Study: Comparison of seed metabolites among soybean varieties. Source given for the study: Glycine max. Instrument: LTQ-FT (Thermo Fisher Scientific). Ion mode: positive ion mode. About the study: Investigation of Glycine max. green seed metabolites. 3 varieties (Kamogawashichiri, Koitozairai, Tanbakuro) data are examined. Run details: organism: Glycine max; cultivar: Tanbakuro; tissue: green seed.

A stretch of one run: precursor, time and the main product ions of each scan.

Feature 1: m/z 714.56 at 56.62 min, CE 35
696.40 100
534.48 19
695.74 12
697.32 5
598.48 5
516.61 4
597.51 3
573.56 3

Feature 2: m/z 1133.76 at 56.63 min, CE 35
1101.55 100
1102.51 43
1043.50 3
1044.57 2

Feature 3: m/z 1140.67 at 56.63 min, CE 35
1081.60 100
1082.70 60
1121.66 37
1083.72 27
1122.68 25
1123.68 12
1084.74 5
1010.60 5
1053.83 3
1111.56 3
1011.58 3
1124.79 2
1112.65 2
1054.92 2

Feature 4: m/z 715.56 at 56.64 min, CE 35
696.40 100
697.43 42
573.53 39
575.60 19
534.49 13
571.48 6
535.50 6
598.53 6
574.61 6
552.20 3
599.55 3
572.56 3
533.84 2
698.54 2

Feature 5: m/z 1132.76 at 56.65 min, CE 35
1101.45 100
665.42 4
1043.63 4

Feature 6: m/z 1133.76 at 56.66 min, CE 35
1101.49 100
1102.51 39
1043.39 3

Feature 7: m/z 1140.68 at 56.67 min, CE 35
1081.65 100
1082.66 59
1121.65 36
1122.66 23
1083.64 21
1123.68 9
1010.57 7
1084.68 5
1011.61 3
1111.66 3
1124.69 3
1053.66 3
1054.69 2
914.57 2

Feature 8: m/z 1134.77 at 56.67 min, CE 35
1101.51 100
1102.51 85
1103.47 18

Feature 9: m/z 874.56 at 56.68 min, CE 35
597.50 100
594.37 11
615.24 10
595.36 10
613.35 6
744.32 6
857.34 5
317.15 5
318.51 5
727.33 4
617.59 4
593.23 4
335.49 4
829.14 3
614.46 3
824.67 3
564.82 3
494.20 3
802.56 3
855.07 3
840.41 3
619.03 3
434.79 3
810.70 3
610.52 3
615.86 3
830.30 2
664.51 2

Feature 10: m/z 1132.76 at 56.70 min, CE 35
1101.42 100
1043.53 6
665.42 3

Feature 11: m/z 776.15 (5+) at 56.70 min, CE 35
945.14 100
952.19 20
937.54 19
936.79 17
941.39 10
927.23 9
930.11 5
940.41 4
944.36 3
749.98 3
946.70 2
951.40 2
942.39 2
947.53 2
933.11 2
894.74 2

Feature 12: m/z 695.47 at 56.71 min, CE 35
597.47 100
598.56 26
595.52 9
317.39 3
677.40 3
541.50 2

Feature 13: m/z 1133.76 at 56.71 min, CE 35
1101.50 100
1102.48 50
1044.44 2
1043.55 2

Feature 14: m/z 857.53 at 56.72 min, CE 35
597.52 100
598.58 11
839.60 3
601.15 2
599.48 2
816.83 2

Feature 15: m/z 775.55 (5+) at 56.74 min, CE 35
945.06 100
937.48 23
936.71 23
951.74 21
945.91 16
952.43 10
927.19 9
942.35 8
749.89 6
940.84 6
941.54 4
938.34 4
760.85 4
916.72 3
927.92 3
930.40 3
894.65 3
926.25 3
953.06 3
912.08 3
898.39 2
932.27 2
733.03 2
933.31 2
923.17 2

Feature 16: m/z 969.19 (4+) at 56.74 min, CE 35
1201.32 100
922.99 61
1202.06 43
1259.54 37
923.66 30
1186.67 27
1192.24 26
945.48 23
1249.56 18
918.57 17
950.95 17
915.98 17
1139.23 16
919.50 16
1202.88 15
939.91 15
1195.28 14
932.96 14
1193.13 13
924.37 13
1140.02 13
1250.62 12
1260.40 12
941.77 12
1235.59 11
946.57 10
916.93 10
898.24 9

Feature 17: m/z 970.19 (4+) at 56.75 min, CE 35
923.22 100
1201.16 65
1202.01 53
1259.32 37
951.16 21
916.17 18
1260.28 17
1139.32 17
1186.94 17
1192.34 17
1202.99 16
940.77 16
944.98 15
918.76 14
946.09 14
1191.60 14
939.91 13
919.57 11
1250.10 10
937.15 10
1227.17 9
1146.07 9
1140.35 9
933.13 9
886.52 9
1243.78 8
1230.12 8
953.97 8

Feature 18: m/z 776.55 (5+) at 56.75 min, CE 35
945.04 100
936.88 30
952.10 28
945.97 19
937.67 9
927.01 9
927.75 7
749.96 7
941.66 6
944.36 6
894.30 5
755.83 5
938.33 5
940.81 4
930.46 3
917.16 3
939.96 3
733.38 2
902.13 2
953.26 2

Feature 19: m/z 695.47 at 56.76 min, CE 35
597.43 100
598.58 26
595.60 6
317.24 5
677.41 3

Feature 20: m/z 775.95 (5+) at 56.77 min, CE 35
945.16 100
937.22 38
952.01 30
944.38 14
926.95 10
941.43 9
936.43 7
940.54 6
756.27 6
952.89 5
927.63 5
942.43 5
749.76 4
938.37 4
894.42 4
757.58 3
929.76 3
760.76 2
933.78 2
916.50 2
930.53 2

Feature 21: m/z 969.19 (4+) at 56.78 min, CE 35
1201.36 100
922.91 56
1202.25 52
923.82 41
1191.93 27
1259.20 25
1186.49 23
918.93 21
946.51 21
951.90 21
1139.66 20
950.80 20
1195.22 18
940.45 17
1192.98 15
1235.58 14
927.33 14
919.89 14
944.36 13
945.18 13
916.38 13
1236.47 13
911.81 13
1260.02 12
1253.29 12
1130.23 12
928.75 12
1249.93 11

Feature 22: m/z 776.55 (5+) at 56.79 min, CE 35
945.34 100
936.93 36
944.56 33
951.77 20
937.84 18
952.41 15
927.17 12
941.17 7
750.16 6
940.42 5
942.16 4
927.89 3
760.90 3
902.59 3
912.56 3
932.71 2
947.01 2
916.72 2

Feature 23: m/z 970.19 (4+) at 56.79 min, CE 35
923.03 100
1201.72 90
923.73 47
1201.06 46
1259.33 46
1192.75 31
1249.99 31
1139.25 30
1202.47 29
945.23 27
916.46 26
918.83 24
944.32 24
1191.93 24
939.95 19
946.06 19
1168.80 18
951.47 17
1129.70 17
1187.38 16
947.16 15
941.27 15
937.52 15
1195.89 14
913.54 14
920.63 13
1158.23 13
1253.42 13

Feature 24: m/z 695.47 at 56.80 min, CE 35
597.49 100
598.51 28
595.56 8
317.21 3
677.54 3

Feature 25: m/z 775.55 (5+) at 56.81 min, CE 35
945.30 100
937.09 57
944.55 32
952.28 21
927.25 17
951.58 11
940.47 9
942.27 8
941.33 5
750.26 5
938.23 5
894.41 5
749.51 4
933.74 4
925.49 3
930.01 3
932.59 3
923.22 3
912.30 3
756.60 3
926.45 2
936.38 2
751.41 2
930.65 2
761.43 2
755.90 2
916.63 2
730.13 2

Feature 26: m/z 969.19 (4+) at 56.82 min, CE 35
1201.32 100
1202.20 86
923.10 65
1259.26 38
950.86 30
1139.21 29
1191.62 29
1260.09 27
944.87 27
916.43 24
940.24 24
1186.97 24
952.18 23
923.94 22
1197.86 22
946.56 19
932.67 19
1235.30 18
1250.16 18
918.93 18
1195.56 16
1253.22 15
945.61 15
1254.33 15
1192.56 14
1168.10 14
1130.71 13
1193.64 12

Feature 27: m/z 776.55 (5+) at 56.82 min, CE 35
945.16 100
936.74 19
937.45 18
952.30 12
927.18 10
951.68 9
941.46 7
944.40 7
940.57 6
946.30 4
894.21 4
952.97 3
928.02 3
898.49 3
938.48 3
755.80 3
761.04 2
932.82 2
749.71 2
929.87 2
930.52 2

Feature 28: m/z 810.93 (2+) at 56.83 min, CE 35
736.59 100
679.88 36
680.57 32
722.72 19
1164.65 18
737.63 18
666.14 17
788.15 16
1165.63 10
1221.62 8
1065.49 7
727.63 7
793.27 7
1222.67 6
1066.62 6
681.51 5
723.66 5
789.07 5
1166.70 5
994.47 4
794.17 3
667.13 3
538.39 3
671.16 3
308.20 3
995.49 2
728.61 2
657.55 2

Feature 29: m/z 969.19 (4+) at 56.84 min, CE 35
1201.36 100
923.12 67
923.89 60
1259.65 47
918.82 34
1191.97 30
1202.37 30
951.67 28
944.75 26
940.96 26
1140.12 25
1192.85 22
927.16 22
937.78 18
939.78 18
1216.78 17
1196.03 17
950.58 17
1186.46 17
920.59 15
1187.49 14
1195.12 14
1139.22 14
1208.00 14
1243.50 13
1249.34 13
1269.00 13
1158.40 13

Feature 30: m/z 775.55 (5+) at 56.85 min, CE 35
945.14 100
936.80 23
951.80 14
937.59 13
952.48 9
941.41 9
927.13 9
940.49 5
749.73 4
942.19 4
938.36 3
920.25 3
947.66 3
928.07 3
930.19 2
755.86 2
760.62 2
